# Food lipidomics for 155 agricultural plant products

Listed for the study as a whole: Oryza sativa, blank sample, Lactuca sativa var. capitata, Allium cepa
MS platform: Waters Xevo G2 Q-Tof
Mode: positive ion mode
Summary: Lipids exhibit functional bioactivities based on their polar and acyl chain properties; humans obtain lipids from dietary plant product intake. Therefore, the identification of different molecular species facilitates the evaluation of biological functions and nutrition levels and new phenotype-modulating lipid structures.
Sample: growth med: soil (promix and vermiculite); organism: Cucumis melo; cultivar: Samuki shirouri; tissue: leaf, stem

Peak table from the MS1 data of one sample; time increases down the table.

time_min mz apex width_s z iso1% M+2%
2.33 633.416 6.9e2 3 - - -
2.33 207.169 6.1e2 7 - - -
2.33 801.509 5.9e2 5 - - -
2.33 660.481 5.5e2 12 1 65 -
2.34 529.391 1.3e3 3 - - -
2.34 690.519 4.8e2 7 - - -
2.34 300.291 4.6e2 6 - - -
2.35 1088.556 5.0e2 2 - - -
2.35 547.395 4.4e2 3 - - -
2.35 630.452 3.8e2 3 - - -
2.35 207.153 3.8e2 6 - - -
2.36 1083.206 1.0e3 5 3 110 -
2.36 740.493 7.5e2 3 - - -
2.36 111.092 5.2e2 6 - - -
2.37 646.455 1.7e3 5 - - -
2.37 1165.345 6.4e2 3 - - -
2.37 872.495 5.0e2 3 2 82 -
2.37 772.472 3.5e2 5 - - -
2.38 951.517 8.8e2 4 - - -
2.39 951.760 6.4e2 3 - - -
2.39 755.445 3.6e2 3 - - -
2.39 616.416 3.6e2 3 - - -
2.40 559.394 1.4e3 5 1 30 -
2.40 617.409 1.4e3 7 - - -
2.40 721.459 1.2e3 5 - - -
2.40 743.449 9.6e2 5 - - -
2.40 1190.659 6.7e2 3 - - -
2.40 1268.340 5.7e2 5 3 126 -
2.40 1002.612 5.1e2 7 - - -
2.40 986.597 4.7e2 11 - - -
2.41 149.931 7.7e2 13 - - -
2.41 688.490 5.5e2 4 - - -
2.41 752.489 4.1e2 5 - - -
2.41 805.515 3.4e2 4 - - -
2.42 744.440 7.3e2 4 - - -
2.42 739.493 7.1e2 5 - - -
2.42 1152.329 4.6e2 3 - - -
2.42 660.437 3.8e2 7 - - -
2.43 623.406 8.2e2 12 - - -
2.43 285.221 6.9e2 5 - - -
